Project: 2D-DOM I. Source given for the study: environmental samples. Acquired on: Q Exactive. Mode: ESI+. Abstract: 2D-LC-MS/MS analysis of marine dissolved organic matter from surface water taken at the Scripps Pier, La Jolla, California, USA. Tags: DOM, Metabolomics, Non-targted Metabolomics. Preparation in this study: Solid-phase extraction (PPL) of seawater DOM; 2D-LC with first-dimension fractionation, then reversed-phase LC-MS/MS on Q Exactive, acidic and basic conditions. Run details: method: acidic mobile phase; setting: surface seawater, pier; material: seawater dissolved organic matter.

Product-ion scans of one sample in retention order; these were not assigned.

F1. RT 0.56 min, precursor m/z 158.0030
peak_mz | 78.9977 | 97.0081 | 106.9923 | 120.0238 | 125.0027 | 130.0081 | 148.0186
Abundance | 9 | 47 | 47 | 6 | 100 | 10 | 13

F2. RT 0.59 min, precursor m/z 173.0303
peak_mz | 99.0038 | 122.0196 | 132.0038 | 145.0354 | 150.0143 | 173.0303
Abundance | 10 | 59 | 18 | 7 | 100 | 15

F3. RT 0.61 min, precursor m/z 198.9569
peak_mz | 90.9773 | 97.0082 | 100.0764 | 106.9925 | 125.0028 | 128.0960 | 130.0084 | 148.0181 | 151.1747 | 158.0029 | 176.0134 | 198.9571
Abundance | 100 | 9 | 7 | 32 | 62 | 5 | 7 | 5 | 5 | 43 | 23 | 9

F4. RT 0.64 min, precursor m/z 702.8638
peak_mz | 90.9772 | 158.9642 | 226.9516 | 294.9391 | 362.9266 | 430.9147
Abundance | 35 | 46 | 100 | 5 | 23 | 5

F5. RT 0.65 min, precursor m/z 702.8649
peak_mz | 90.9772 | 158.9642 | 226.9516 | 294.9409 | 362.9270 | 430.9141
Abundance | 33 | 50 | 100 | 5 | 19 | 5

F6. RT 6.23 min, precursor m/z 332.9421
peak_mz | 220.9835 | 222.9810 | 289.8999 | 301.8997 | 332.9426
Abundance | 15 | 12 | 5 | 100 | 6

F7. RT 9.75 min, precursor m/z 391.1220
peak_mz | 84.8991 | 149.0236 | 167.0343 | 278.9972 | 391.1219
Abundance | 4 | 40 | 6 | 24 | 100

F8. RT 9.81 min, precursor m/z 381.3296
peak_mz | 113.0170 | 129.0481 | 131.0273 | 145.0429 | 147.0219 | 347.2898 | 363.3186 | 365.2990 | 373.4305 | 381.3297
Abundance | 2 | 15 | 3 | 20 | 2 | 2 | 7 | 4 | 1 | 100

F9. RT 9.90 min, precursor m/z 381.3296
peak_mz | 113.0167 | 129.0481 | 131.0273 | 145.0429 | 147.0223 | 347.2871 | 363.3195 | 365.2991 | 381.3296
Abundance | 1 | 13 | 3 | 18 | 1 | 2 | 7 | 5 | 100

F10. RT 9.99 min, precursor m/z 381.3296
peak_mz | 113.0170 | 129.0481 | 131.0274 | 145.0429 | 147.0216 | 347.2892 | 363.3195 | 365.2982 | 381.3297
Abundance | 1 | 15 | 2 | 19 | 2 | 2 | 7 | 4 | 100

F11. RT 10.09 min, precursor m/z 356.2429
peak_mz | 153.0547 | 209.1172 | 237.1121 | 269.1383 | 293.1748 | 325.2010
Abundance | 5 | 73 | 100 | 36 | 22 | 38

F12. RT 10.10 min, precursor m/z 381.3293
peak_mz | 95.0163 | 113.0169 | 129.0481 | 131.0273 | 145.0429 | 147.0220 | 347.2876 | 363.3193 | 365.2989 | 381.3297
Abundance | 1 | 2 | 15 | 3 | 19 | 1 | 3 | 7 | 4 | 100

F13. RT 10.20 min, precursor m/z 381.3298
peak_mz | 95.0164 | 113.0168 | 129.0481 | 131.0274 | 145.0430 | 147.0222 | 345.2724 | 347.2875 | 363.3192 | 365.2984 | 381.3298
Abundance | 1 | 1 | 14 | 3 | 19 | 2 | 1 | 3 | 7 | 3 | 100

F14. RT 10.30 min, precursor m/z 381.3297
peak_mz | 95.0164 | 113.0169 | 129.0481 | 131.0274 | 145.0429 | 147.0222 | 347.2879 | 363.3194 | 365.2985 | 381.3299
Abundance | 1 | 1 | 14 | 3 | 20 | 1 | 3 | 7 | 4 | 100

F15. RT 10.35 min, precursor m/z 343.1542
peak_mz | 80.9485 | 81.0707 | 90.9770 | 95.0863 | 97.1021 | 105.0340 | 120.8540 | 163.0754 | 220.7764 | 298.2730 | 323.3341 | 325.2878 | 343.1512
Abundance | 24 | 8 | 10 | 10 | 6 | 73 | 6 | 100 | 6 | 7 | 7 | 7 | 13

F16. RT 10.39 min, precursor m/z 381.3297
peak_mz | 95.0164 | 113.0167 | 129.0481 | 131.0275 | 145.0429 | 147.0220 | 345.2730 | 347.2879 | 363.3191 | 365.2988 | 381.3298
Abundance | 1 | 1 | 14 | 2 | 19 | 2 | 1 | 3 | 7 | 4 | 100

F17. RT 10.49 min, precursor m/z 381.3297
peak_mz | 95.0164 | 113.0169 | 129.0481 | 131.0275 | 145.0429 | 147.0220 | 321.2035 | 347.2867 | 363.3192 | 365.2975 | 381.3297
Abundance | 1 | 1 | 14 | 3 | 19 | 1 | 1 | 3 | 7 | 3 | 100

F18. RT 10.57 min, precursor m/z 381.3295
peak_mz | 113.0170 | 129.0482 | 131.0276 | 135.1722 | 145.0430 | 147.0227 | 279.1553 | 321.2035 | 345.2752 | 347.2870 | 363.3184 | 365.2996 | 381.3300
Abundance | 1 | 13 | 2 | 1 | 18 | 2 | 1 | 3 | 1 | 3 | 7 | 3 | 100

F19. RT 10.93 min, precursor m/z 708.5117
peak_mz | 327.0779 | 383.1410 | 439.2037 | 495.2662 | 551.3292 | 607.3917 | 663.4541
Abundance | 13 | 31 | 55 | 100 | 48 | 52 | 39

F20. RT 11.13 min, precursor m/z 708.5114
peak_mz | 327.0786 | 357.0675 | 383.1404 | 439.2035 | 495.2663 | 551.3286 | 607.3912 | 663.4548
Abundance | 12 | 5 | 28 | 57 | 100 | 52 | 57 | 42

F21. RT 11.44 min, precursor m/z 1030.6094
peak_mz | 181.0503 | 209.1171 | 237.1123 | 265.1808 | 293.1754 | 321.3195 | 339.9993 | 371.7510 | 703.4039 | 959.6491
Abundance | 11 | 44 | 100 | 5 | 43 | 4 | 4 | 5 | 9 | 5

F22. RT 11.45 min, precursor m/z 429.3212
peak_mz | 91.0580 | 114.0735 | 153.0033 | 155.0189 | 167.0558 | 171.0141 | 179.0556 | 194.0302 | 197.0663 | 220.0825 | 359.0283 | 429.3215
Abundance | 21 | 5 | 11 | 16 | 12 | 100 | 12 | 6 | 54 | 7 | 31 | 23

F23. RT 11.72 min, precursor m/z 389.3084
peak_mz | 85.1018 | 108.9959 | 217.1621 | 259.1725 | 277.1832
Abundance | 17 | 6 | 53 | 31 | 100

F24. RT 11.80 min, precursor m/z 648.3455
peak_mz | 213.0065 | 214.9867 | 225.0428 | 229.0016 | 239.0593 | 241.0385 | 247.0127 | 254.9634 | 255.0537 | 257.0335 | 283.0302 | 283.0849 | 307.1577 | 325.0775 | 367.1261 | 383.1555 | 409.2051 | 411.1876
Abundance | 6 | 9 | 5 | 30 | 8 | 6 | 10 | 6 | 11 | 12 | 8 | 5 | 100 | 12 | 9 | 7 | 6 | 16

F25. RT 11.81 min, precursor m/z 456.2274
peak_mz | 105.0010 | 138.9342 | 168.9448 | 196.9396 | 214.9503
Abundance | 6 | 59 | 76 | 6 | 100

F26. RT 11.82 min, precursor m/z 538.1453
peak_mz | 91.0580 | 167.0558 | 189.1131 | 223.0639 | 225.0432 | 227.0222 | 281.0511 | 281.2963 | 282.2787 | 283.0301 | 283.2823 | 297.0827 | 299.0619 | 299.3058 | 344.9778 | 415.0367
Abundance | 5 | 12 | 8 | 70 | 52 | 10 | 10 | 14 | 37 | 4 | 5 | 4 | 100 | 9 | 4 | 4

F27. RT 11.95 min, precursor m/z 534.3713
peak_mz | 81.0708 | 95.0860 | 107.0857 | 243.1599 | 265.0627 | 321.1252 | 377.1876 | 433.2503 | 453.3560 | 489.3131 | 499.3887
Abundance | 4 | 7 | 5 | 6 | 24 | 40 | 100 | 58 | 11 | 50 | 5

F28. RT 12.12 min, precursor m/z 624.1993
peak_mz | 327.0773 | 383.1413 | 439.2035 | 495.2658 | 551.3292 | 579.3622 | 607.3901
Abundance | 18 | 40 | 46 | 100 | 51 | 9 | 38

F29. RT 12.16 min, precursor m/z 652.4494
peak_mz | 327.0780 | 383.1404 | 439.2036 | 495.2659 | 551.3290 | 607.3909
Abundance | 16 | 31 | 51 | 100 | 53 | 42

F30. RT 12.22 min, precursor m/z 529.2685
peak_mz | 197.0661 | 205.1076 | 213.0073 | 214.9860 | 223.1182 | 225.0433 | 229.0016 | 232.9967 | 239.0584 | 241.0381 | 247.0114 | 255.0535 | 257.0327 | 267.0898 | 283.0851 | 307.1575 | 325.0774 | 411.1879
Abundance | 11 | 6 | 10 | 18 | 24 | 9 | 45 | 7 | 17 | 9 | 14 | 14 | 20 | 6 | 7 | 100 | 8 | 8

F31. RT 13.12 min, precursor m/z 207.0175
peak_mz | 115.9644 | 116.9723 | 133.9748 | 148.0869 | 156.9907 | 165.1135 | 165.9910 | 184.0016 | 207.0182
Abundance | 100 | 7 | 42 | 4 | 22 | 11 | 8 | 16 | 5
